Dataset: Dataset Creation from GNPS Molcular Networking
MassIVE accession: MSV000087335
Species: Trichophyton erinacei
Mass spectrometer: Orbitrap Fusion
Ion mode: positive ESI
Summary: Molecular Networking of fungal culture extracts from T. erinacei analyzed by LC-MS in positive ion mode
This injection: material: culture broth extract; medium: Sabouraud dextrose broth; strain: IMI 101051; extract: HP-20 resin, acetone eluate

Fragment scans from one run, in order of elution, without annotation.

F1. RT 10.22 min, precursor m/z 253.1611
20-100%: m/z 225.176
0-20%: m/z 179.205 207.141 226.124 235.032

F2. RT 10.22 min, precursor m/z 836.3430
20-100%: m/z 399.170 400.073 456.191 551.294 666.314 667.252 721.300 818.392
0-20%: m/z 286.161 438.265 455.395 648.153 808.466 819.419

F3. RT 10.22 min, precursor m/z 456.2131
20-100%: m/z 286.120 343.124 410.238 428.272 438.169
0-20%: m/z 171.101 284.122 287.075 325.146 341.105 359.232 411.184 429.168 439.161

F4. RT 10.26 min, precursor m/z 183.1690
20-100%: m/z 127.155 155.146
0-20%: m/z 139.131 156.145

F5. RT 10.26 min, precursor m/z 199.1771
20-100%: m/z 86.025 153.156 154.112 171.195
0-20%: m/z 68.016 128.163 137.178 143.155 152.174 155.045 170.168 172.153 181.105 182.139

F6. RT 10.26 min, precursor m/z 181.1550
20-100%: m/z 86.116 153.125
0-20%: m/z 67.999 70.034 113.143 114.069 124.140 125.066 136.138 154.094

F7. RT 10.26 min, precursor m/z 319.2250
20-100%: m/z 166.136 194.152 209.220 235.142 291.162
0-20%: m/z 153.160 164.143 181.174 195.123 221.085 222.115 236.086 263.004 292.185

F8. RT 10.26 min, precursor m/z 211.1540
20-100%: m/z 86.072 183.206
0-20%: m/z 86.995 100.060 114.019 154.131 155.123 164.113 166.210 167.179 184.119 193.103 194.067 195.078

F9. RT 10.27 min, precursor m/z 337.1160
20-100%: m/z 308.348 309.178 319.124
0-20%: m/z 209.189 221.094 223.111 227.049 289.088 290.178 291.171 293.161 310.096 318.117 319.997

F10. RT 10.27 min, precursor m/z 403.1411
20-100%: m/z 306.125 375.151
0-20%: m/z 278.189 376.079

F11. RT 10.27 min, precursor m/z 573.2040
20-100%: m/z 516.250 554.288 555.238
0-20%: m/z 403.187 508.055 517.144 527.267 528.128 536.199 537.267 544.345 545.273 546.184 556.160

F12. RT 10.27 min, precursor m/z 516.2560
20-100%: m/z 403.174
0-20%: m/z 375.192 402.310 404.110 470.199 488.247

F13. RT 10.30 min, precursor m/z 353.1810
20-100%: m/z 210.124 307.163 335.141
0-20%: m/z 227.222 228.118 241.205 243.122 255.132 256.028 269.138 279.125 308.101 325.151 336.111

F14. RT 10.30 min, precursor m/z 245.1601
20-100%: m/z 70.002 217.098
0-20%: m/z 86.080 98.121 131.165 189.154 200.086 218.074 228.185

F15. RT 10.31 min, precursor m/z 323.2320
20-100%: m/z 164.104 210.122 277.171 278.074
0-20%: m/z 108.131 117.111 135.105 141.145 165.082 211.101 267.155 305.166

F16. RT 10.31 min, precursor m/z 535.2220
20-100%: m/z 438.176 507.259 516.234 517.224 518.170
0-20%: m/z 251.060 404.170 422.107 466.181 478.054 489.219 490.248 506.247 508.179

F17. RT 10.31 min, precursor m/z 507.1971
20-100%: m/z 381.188 438.312 479.111 490.195
0-20%: m/z 183.006 228.089 239.952 337.195 341.091 433.169 448.138 462.139 480.201 489.187

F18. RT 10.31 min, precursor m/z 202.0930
20-100%: m/z 174.125
0-20%: m/z 146.121 159.020 160.083 175.119 187.039

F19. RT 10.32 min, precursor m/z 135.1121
20-100%: m/z 94.133
0-20%: m/z 52.926 104.014 107.142 108.068 108.949 129.894

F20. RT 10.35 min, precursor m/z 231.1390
20-100%: m/z 120.156 186.133
0-20%: m/z 121.024 186.978 203.116

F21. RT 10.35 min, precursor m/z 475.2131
20-100%: m/z 429.217 430.165 447.196 457.191
0-20%: m/z 205.099 312.094 428.175 431.063 446.323 448.225 456.304 458.252

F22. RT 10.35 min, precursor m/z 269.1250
20-100%: m/z 182.091 223.112
0-20%: m/z 165.047 183.048 224.089 251.195 252.100

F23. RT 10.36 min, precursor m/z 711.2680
20-100%: m/z 546.190 640.207 683.337 692.276 693.184 694.215
0-20%: m/z 508.221 547.131 592.242 614.206 622.157 666.152 667.214 684.288

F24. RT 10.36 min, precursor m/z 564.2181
20-100%: m/z 476.121 477.158 493.046 519.235 536.156 537.059 546.244 547.209
0-20%: m/z 228.134 268.112 339.140 406.125 419.169 494.136

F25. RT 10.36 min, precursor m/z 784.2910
20-100%: m/z 599.234 747.202 765.353 766.289 767.248
0-20%: m/z 456.237 615.140 670.091 713.276 739.355 741.331 748.289 756.332 757.247

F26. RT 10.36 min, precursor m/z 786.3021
20-100%: m/z 599.232 600.300 670.286 749.244 750.313 767.221 768.239
0-20%: m/z 711.274 714.302 731.188 742.347 757.036 769.140 770.184

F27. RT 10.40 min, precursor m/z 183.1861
20-100%: m/z 127.122 155.171
0-20%: m/z 70.058 86.083 139.130 156.139

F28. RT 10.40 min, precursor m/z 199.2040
20-100%: m/z 86.078 136.092 153.133
0-20%: m/z 87.031 137.097 143.061 154.146 170.091 171.090 172.009 181.155 182.147

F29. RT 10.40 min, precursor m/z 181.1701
20-100%: m/z 86.056 153.106
0-20%: m/z 68.028 70.048 113.088 124.070 125.128 136.068 154.102 164.176

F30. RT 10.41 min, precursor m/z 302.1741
20-100%: m/z 143.100 171.071 189.193
0-20%: m/z 86.098 132.037 172.056 239.110 256.235 284.163

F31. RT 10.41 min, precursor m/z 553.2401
20-100%: m/z 382.159 439.272 440.202 454.200 524.150 525.269 526.198 534.194 535.210 536.245
0-20%: m/z 422.182 487.206 507.155 508.236

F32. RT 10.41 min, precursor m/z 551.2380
20-100%: m/z 387.414 485.174 486.169 488.243 506.174 515.157 523.086 524.151 533.253 534.172
0-20%: m/z 389.251 405.093 494.087 516.115

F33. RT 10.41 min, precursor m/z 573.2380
20-100%: m/z 515.465 516.205 545.274 546.160 554.196 555.131 556.178
0-20%: m/z 442.155 528.166 529.238 536.239 537.214 538.230 544.251

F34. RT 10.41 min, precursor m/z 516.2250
20-100%: m/z 403.163 470.205
0-20%: m/z 221.107 268.827 306.047 375.181 402.216 403.765 404.392 445.019 487.257 488.154 489.062 499.181

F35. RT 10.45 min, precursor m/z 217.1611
20-100%: m/z 70.065 172.119
0-20%: m/z 120.126 173.092 189.128 190.108 199.123

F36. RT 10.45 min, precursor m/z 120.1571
20-100%: m/z 92.969 103.056
0-20%: m/z 53.936 93.998 104.015

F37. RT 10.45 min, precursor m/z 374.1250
20-100%: m/z 136.044 346.191
0-20%: m/z 261.092 327.135 328.216 329.155 330.189 331.098 332.125 345.265 347.233 355.112 356.118 357.121

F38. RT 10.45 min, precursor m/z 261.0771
20-100%: m/z 191.171 219.095 233.134
0-20%: m/z 146.006 147.031 163.065 173.974 189.076 192.223 205.079 215.022 217.025 219.948 233.831

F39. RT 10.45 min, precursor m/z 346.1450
20-100%: m/z 136.053 211.131 243.023 260.954 300.073 301.030 318.133 329.064
0-20%: m/z 186.053 198.999 226.059 258.224 316.990 328.183

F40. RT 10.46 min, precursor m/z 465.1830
20-100%: m/z 267.103 277.188 295.081 408.120 436.200 437.184 447.161 448.129
0-20%: m/z 296.122 334.087 419.197 420.230 438.138 446.180

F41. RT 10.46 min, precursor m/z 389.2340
20-100%: m/z 323.190 371.150
0-20%: m/z 245.160 324.074 344.048 353.229 360.142 361.180 362.217 370.022 372.104

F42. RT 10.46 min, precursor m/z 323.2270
20-100%: m/z 164.132 210.121 277.194 278.205
0-20%: m/z 96.109 106.980 117.130 135.003 141.075 165.146 211.110 255.214 305.218 306.167

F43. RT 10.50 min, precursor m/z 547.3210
20-100%: m/z 177.092 221.092 265.118 309.164 353.183 397.216 415.246 441.178 459.217 503.270 529.237
0-20%: m/z 327.212 485.291 528.240

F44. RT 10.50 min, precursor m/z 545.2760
20-100%: m/z 471.087 501.237 508.143 516.137 517.337 518.236 526.195 527.229 528.181
0-20%: m/z 431.119 479.085 499.305 509.312 510.143

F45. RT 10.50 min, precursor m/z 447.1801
20-100%: m/z 348.074 419.228
0-20%: m/z 201.077 220.156 247.149 277.005 300.062 330.047 349.288 358.046 376.169 390.089 420.116 429.348

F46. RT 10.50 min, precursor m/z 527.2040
20-100%: m/z 380.163 408.144 482.150 499.204 500.249 509.186 510.184
0-20%: m/z 241.112 269.161 409.112 430.155 452.124 456.133 498.417

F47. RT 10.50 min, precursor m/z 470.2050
20-100%: m/z 399.120 442.196 443.176 452.160
0-20%: m/z 371.172 372.447 373.142 374.068 385.218 397.088 398.485 400.085 413.156 453.165

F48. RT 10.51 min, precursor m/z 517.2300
20-100%: m/z 287.144 442.193 499.150 500.213 501.241
0-20%: m/z 231.144 270.026 271.002 353.138 398.133 443.194 472.264 473.123 498.344

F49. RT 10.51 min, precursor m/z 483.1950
20-100%: m/z 189.099 267.137 295.110 465.158
0-20%: m/z 239.108 296.068 297.145 336.115 408.124 437.146 454.212 455.178 464.280 466.166

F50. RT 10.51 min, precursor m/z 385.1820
20-100%: m/z 367.141
0-20%: m/z 244.243 268.135 272.035 286.159 287.038 327.142 329.211 338.297 339.125 356.265 357.143 358.164 368.147

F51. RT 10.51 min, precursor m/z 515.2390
20-100%: m/z 339.104 345.127 396.223 453.191 497.215 498.224
0-20%: m/z 311.188 327.100 340.127 346.168 379.204 397.120 454.252 479.173

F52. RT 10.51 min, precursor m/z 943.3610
20-100%: m/z 453.247 497.206 899.359 900.419 907.385 915.398 924.347 925.297 926.373
0-20%: m/z 673.174 755.214 858.866 862.178 906.444

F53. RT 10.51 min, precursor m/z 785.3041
20-100%: m/z 615.339 757.324 767.287 768.310
0-20%: m/z 339.402 422.130 486.142 570.121 597.253 616.254 620.267 656.276 758.455 759.348

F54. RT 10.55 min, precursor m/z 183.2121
20-100%: m/z 138.143 155.114
0-20%: m/z 127.097 139.144 156.160

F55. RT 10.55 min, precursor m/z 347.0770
20-100%: m/z 235.174 265.100 266.126
0-20%: m/z 236.120 249.126 267.104 283.021

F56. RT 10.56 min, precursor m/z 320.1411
20-100%: m/z 127.103 154.986 166.167 274.111 275.156 292.022 302.101 303.115
0-20%: m/z 120.028 161.043 273.188 277.106 291.074 293.092

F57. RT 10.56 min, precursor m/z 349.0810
20-100%: m/z 236.092 266.091 267.100
0-20%: m/z 235.080 236.943 250.066 265.163 268.105 284.161 320.191 330.138

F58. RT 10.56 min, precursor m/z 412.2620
20-100%: m/z 299.213 384.257
0-20%: m/z 271.178 367.159 385.333 394.249

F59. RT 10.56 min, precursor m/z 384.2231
20-100%: m/z 299.156 310.233 367.237
0-20%: m/z 188.158 197.069 211.246 239.222 254.208 271.143 272.069 311.230 339.201 341.164 368.216

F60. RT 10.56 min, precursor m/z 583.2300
20-100%: m/z 554.318 555.228 564.212 565.197
0-20%: m/z 439.135 452.124 470.234 517.249 535.194 537.325 546.190 547.207 556.181 566.232
